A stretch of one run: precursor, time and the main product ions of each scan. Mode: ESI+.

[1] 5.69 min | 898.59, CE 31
(599.53 49)
(601.55 50)
(603.53 8)
(863.80 10)
(881.64 100)

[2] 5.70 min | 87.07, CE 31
(55.07 100)
(57.13 9)
(69.14 51)

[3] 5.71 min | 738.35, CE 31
(288.46 24)
(289.10 79)
(360.05 9)
(360.90 34)
(432.05 11)
(433.01 42)
(503.66 5)
(504.30 6)
(505.03 34)
(576.44 10)
(577.10 13)
(647.70 4)
(648.96 18)
(721.02 100)

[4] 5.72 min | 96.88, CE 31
(55.31 55)
(69.02 100)

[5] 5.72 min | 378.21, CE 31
(144.51 4)
(145.15 11)
(180.97 18)
(189.34 7)
(215.92 6)
(216.83 28)
(225.05 18)
(261.16 11)
(288.87 20)
(346.24 9)
(359.34 4)
(360.99 100)

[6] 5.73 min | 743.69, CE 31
(435.23 19)
(469.37 12)
(507.89 17)
(595.76 13)
(652.43 12)
(653.14 14)
(657.63 18)
(671.54 16)
(674.37 15)
(682.10 16)
(693.40 14)
(707.20 23)
(711.19 44)
(712.52 22)
(724.02 24)
(725.13 100)
(726.14 22)
(727.67 15)

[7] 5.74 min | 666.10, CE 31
(287.15 17)
(307.08 18)
(477.40 16)
(485.22 28)
(505.08 25)
(534.94 21)
(592.54 18)
(602.59 20)
(603.65 59)
(604.79 33)
(617.57 17)
(632.88 19)
(633.71 59)
(634.42 61)
(637.01 19)
(647.45 100)
(648.45 42)
(662.44 23)

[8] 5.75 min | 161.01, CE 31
(117.14 7)
(128.05 8)
(129.12 100)
(142.07 4)
(143.08 10)

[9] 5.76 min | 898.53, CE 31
(599.50 50)
(601.50 48)
(603.50 9)
(863.64 10)
(881.61 100)

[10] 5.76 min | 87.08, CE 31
(55.15 100)
(57.17 9)
(69.15 57)

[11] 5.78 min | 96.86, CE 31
(55.17 43)
(69.19 24)
(79.11 100)

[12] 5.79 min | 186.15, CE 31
(110.03 90)
(111.11 9)
(123.12 30)
(125.01 5)
(126.16 12)
(139.08 9)
(140.22 7)
(141.09 8)
(149.21 6)
(151.02 18)
(153.06 45)
(154.06 24)
(155.07 5)
(157.14 10)
(158.13 6)
(167.09 66)
(168.19 39)
(169.12 100)

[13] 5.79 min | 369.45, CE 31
(135.17 56)
(147.19 49)
(149.16 38)
(161.19 75)
(175.15 41)
(189.14 61)
(203.15 61)
(215.17 47)
(217.24 28)
(219.16 25)
(229.26 31)
(233.23 59)
(243.22 100)
(247.30 23)
(257.31 59)
(259.21 63)
(273.20 35)
(287.28 52)

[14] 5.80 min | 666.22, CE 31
(297.10 34)
(409.11 27)
(477.49 32)
(504.77 26)
(505.47 33)
(603.77 94)
(604.65 51)
(605.70 32)
(609.41 66)
(623.45 25)
(632.76 38)
(633.46 90)
(634.48 86)
(637.31 26)
(645.36 42)
(647.58 100)
(648.66 62)
(649.55 61)

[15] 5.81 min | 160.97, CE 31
(117.07 4)
(127.99 5)
(129.00 100)
(143.03 5)

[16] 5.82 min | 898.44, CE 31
(551.46 4)
(599.51 51)
(601.49 45)
(603.56 9)
(863.71 10)
(881.62 100)

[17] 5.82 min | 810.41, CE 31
(288.21 13)
(289.04 100)
(360.87 49)
(432.19 20)
(432.94 43)
(504.34 12)
(505.01 40)
(551.36 6)
(576.32 12)
(576.94 31)
(648.51 16)
(649.26 20)
(720.82 18)
(749.55 12)
(777.57 6)
(790.72 6)
(791.64 6)
(792.97 94)

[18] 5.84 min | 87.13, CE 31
(55.07 100)
(57.07 12)
(69.06 73)

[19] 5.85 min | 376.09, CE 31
(359.06 100)

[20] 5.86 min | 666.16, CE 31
(305.16 31)
(306.39 39)
(307.26 32)
(321.35 82)
(327.39 17)
(383.30 16)
(397.28 49)
(398.41 100)
(399.40 43)
(400.38 16)
(409.36 19)
(603.85 23)
(629.67 19)
(633.46 34)
(634.51 25)
(646.54 63)
(647.56 64)
(648.45 27)

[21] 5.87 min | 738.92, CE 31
(288.95 36)
(433.00 19)
(473.29 37)
(504.86 20)
(593.92 18)
(597.30 21)
(625.38 23)
(674.43 48)
(675.27 25)
(677.54 32)
(695.63 16)
(705.54 47)
(706.50 30)
(707.48 31)
(719.46 47)
(720.59 100)
(721.42 28)
(724.35 19)

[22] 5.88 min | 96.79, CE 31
(55.21 67)
(67.39 30)
(68.25 28)
(69.22 100)
(79.18 50)

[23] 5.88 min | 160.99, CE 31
(117.07 4)
(128.99 100)
(143.07 4)

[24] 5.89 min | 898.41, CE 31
(551.41 11)
(599.44 53)
(600.97 6)
(601.59 39)
(603.60 9)
(863.69 10)
(879.66 9)
(881.62 100)

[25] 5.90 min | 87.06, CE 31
(55.14 100)
(57.17 8)
(69.13 46)

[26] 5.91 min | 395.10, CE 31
(153.00 100)
(264.88 36)

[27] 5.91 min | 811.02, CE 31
(417.27 100)

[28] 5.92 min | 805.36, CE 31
(513.54 16)
(523.91 20)
(538.68 21)
(578.39 16)
(579.78 19)
(602.14 28)
(691.20 19)
(736.87 20)
(744.75 77)
(745.97 39)
(771.45 26)
(772.58 69)
(773.68 29)
(776.08 33)
(785.81 43)
(786.63 100)
(787.54 47)
(789.08 32)

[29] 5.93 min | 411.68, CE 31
(283.35 27)
(299.37 23)
(305.09 29)
(323.95 25)
(364.95 23)
(366.92 59)
(367.75 25)
(369.09 19)
(379.77 22)
(380.93 65)
(382.00 52)
(382.79 40)
(384.97 32)
(390.92 22)
(393.96 100)
(394.91 49)
(397.38 39)
(411.29 34)

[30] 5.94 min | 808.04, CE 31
(468.26 39)
(511.49 36)
(546.45 37)
(655.55 37)
(656.87 49)
(679.97 46)
(734.35 40)
(743.46 45)
(745.53 51)
(746.90 83)
(762.44 70)
(776.39 100)
(781.22 64)
(789.62 67)
(790.38 42)
(791.23 59)
(792.12 93)
(807.71 47)

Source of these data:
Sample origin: Rattus norvegicus
Acquired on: Thermo Q Exactive Orbitrap
Sample: material: brain tissue; method: positive mode, reversed phase C18-PFP; chromatography: Reversed phase; ACE Excel 2 C18-PFP (100 x 2.1mm, 2um)
Title: Cocaine administration and withdrawal
